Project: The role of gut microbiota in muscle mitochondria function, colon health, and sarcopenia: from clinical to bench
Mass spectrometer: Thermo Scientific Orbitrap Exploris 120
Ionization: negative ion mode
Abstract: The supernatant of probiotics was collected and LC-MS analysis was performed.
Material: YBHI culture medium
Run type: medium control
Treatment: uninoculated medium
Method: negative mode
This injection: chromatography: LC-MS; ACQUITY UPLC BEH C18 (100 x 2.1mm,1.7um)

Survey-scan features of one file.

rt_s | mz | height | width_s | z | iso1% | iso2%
251 | 663.3 | 2.5e5 | 3 | 1 | 33 | -
251 | 651.2 | 2.0e5 | 4 | - | - | -
251 | 601.2 | 2.0e5 | 4 | - | - | -
251 | 785.3 | 1.5e5 | 6 | - | - | -
251 | 371.7 | 1.5e5 | 2 | - | - | -
251 | 494.1 | 1.4e5 | 3 | - | - | -
251 | 603.8 | 1.4e5 | 3 | - | - | -
252 | 333.1 | 2.9e6 | 3 | - | - | -
252 | 532.2 | 2.3e6 | 3 | 1 | 43 | 11
252 | 374.1 | 1.9e6 | 6 | - | - | -
252 | 847.4 | 4.9e5 | 4 | 1 | 50 | -
252 | 363.7 | 4.7e5 | 3 | - | - | -
252 | 440.7 | 4.5e5 | 3 | - | - | -
252 | 569.2 | 4.5e5 | 4 | - | - | -
252 | 504.2 | 4.4e5 | 5 | 1 | 17 | -
252 | 497.1 | 4.4e5 | 3 | - | - | -
252 | 847.9 | 4.0e5 | 5 | - | - | -
252 | 394.6 | 3.8e5 | 3 | - | - | -
252 | 427.7 | 3.5e5 | 3 | - | - | -
252 | 343.2 | 3.2e5 | 5 | - | - | -
252 | 428.2 | 2.4e5 | 4 | - | - | -
252 | 562.2 | 2.3e5 | 5 | - | - | -
252 | 437.6 | 2.2e5 | 5 | - | - | -
252 | 790.3 | 1.9e5 | 3 | - | - | -
252 | 499.7 | 1.8e5 | 5 | - | - | -
252 | 744.3 | 1.8e5 | 5 | - | - | -
252 | 85.0 | 3.0e6 | 3 | - | - | -
252 | 327.6 | 2.5e6 | 3 | - | - | -
252 | 339.0 | 2.4e6 | 4 | 1 | 11 | -
252 | 375.1 | 1.0e6 | 4 | 1 | 16 | -
252 | 503.7 | 8.6e5 | 3 | - | - | -
252 | 469.3 | 8.2e5 | 4 | 1 | 28 | -
252 | 344.1 | 6.7e5 | 7 | - | - | -
252 | 630.2 | 3.7e5 | 3 | - | - | -
252 | 827.3 | 3.7e5 | 3 | - | - | -
252 | 446.7 | 3.1e5 | 3 | - | - | -
252 | 589.2 | 2.8e5 | 4 | 1 | 32 | -
252 | 186.0 | 2.7e5 | 5 | - | - | -
252 | 633.2 | 2.6e5 | 7 | 1 | 36 | -
252 | 867.3 | 2.5e5 | 6 | 1 | 39 | -
252 | 641.2 | 2.4e5 | 5 | - | - | -
252 | 501.2 | 2.4e5 | 4 | - | - | -
252 | 681.4 | 1.5e5 | 4 | - | - | -
252 | 675.2 | 1.5e5 | 3 | - | - | -
252 | 638.3 | 1.4e5 | 3 | - | - | -
253 | 246.1 | 2.3e6 | 3 | 1 | 13 | -
253 | 282.0 | 1.1e6 | 3 | 1 | 25 | 10
253 | 446.2 | 7.0e5 | 3 | - | - | -
253 | 179.1 | 5.8e5 | 16 | - | - | -
253 | 496.2 | 4.0e5 | 3 | - | - | -
253 | 245.0 | 4.0e5 | 4 | - | - | -
253 | 717.3 | 3.8e5 | 3 | - | - | -
253 | 446.6 | 3.1e5 | 3 | - | - | -
253 | 492.3 | 2.3e5 | 5 | - | - | -
253 | 406.2 | 2.2e5 | 9 | 1 | 43 | -
253 | 400.2 | 1.7e5 | 3 | - | - | -
253 | 522.7 | 1.4e5 | 5 | - | - | -
254 | 362.1 | 3.0e6 | 3 | 1 | 11 | -
254 | 429.1 | 1.1e6 | 3 | - | - | -
254 | 447.2 | 9.7e5 | 3 | 1 | 20 | -
254 | 311.0 | 7.0e5 | 6 | 1 | 26 | -
254 | 189.0 | 5.8e5 | 3 | - | - | -
254 | 323.0 | 4.8e5 | 6 | - | - | -
254 | 255.2 | 4.7e5 | 10 | - | - | -
254 | 647.8 | 4.6e5 | 3 | 1 | 27 | -
254 | 436.2 | 4.1e5 | 3 | - | - | -
254 | 366.6 | 3.8e5 | 7 | - | - | -
254 | 335.1 | 3.3e5 | 13 | - | - | -
254 | 271.6 | 3.3e5 | 3 | - | - | -
254 | 648.4 | 2.9e5 | 3 | - | - | -
254 | 650.3 | 2.9e5 | 4 | - | - | -
254 | 489.7 | 2.7e5 | 3 | - | - | -
254 | 627.2 | 2.6e5 | 5 | - | - | -
254 | 507.7 | 2.6e5 | 4 | - | - | -
254 | 288.1 | 2.4e5 | 3 | - | - | -
254 | 617.2 | 2.4e5 | 5 | - | - | -
254 | 821.3 | 1.9e5 | 6 | - | - | -
254 | 421.7 | 1.9e5 | 3 | - | - | -
254 | 440.1 | 1.8e5 | 6 | - | - | -
254 | 478.7 | 1.4e5 | 3 | - | - | -
254 | 232.1 | 2.2e6 | 3 | - | - | -
254 | 544.2 | 1.7e6 | 3 | - | - | -
254 | 392.7 | 1.3e6 | 3 | - | - | -
254 | 385.2 | 1.2e6 | 3 | - | - | -
254 | 300.0 | 1.1e6 | 4 | 1 | 11 | -
254 | 303.1 | 8.9e5 | 4 | - | - | -
254 | 469.3 | 8.0e5 | 4 | 1 | 28 | -
254 | 395.1 | 7.9e5 | 5 | - | - | -
254 | 548.2 | 6.0e5 | 3 | - | - | -
254 | 786.4 | 4.8e5 | 3 | 1 | 33 | -
254 | 201.0 | 4.7e5 | 7 | - | - | -
254 | 509.7 | 4.5e5 | 3 | - | - | -
254 | 483.7 | 3.2e5 | 4 | - | - | -
254 | 455.2 | 2.0e5 | 5 | - | - | -
254 | 560.2 | 1.8e5 | 3 | - | - | -
255 | 598.3 | 9.3e5 | 3 | 1 | 26 | -
255 | 417.2 | 8.9e5 | 4 | - | - | -
255 | 230.1 | 7.5e5 | 4 | 1 | 10 | -
255 | 458.0 | 6.7e5 | 3 | - | - | -
255 | 596.3 | 6.5e5 | 3 | - | - | -
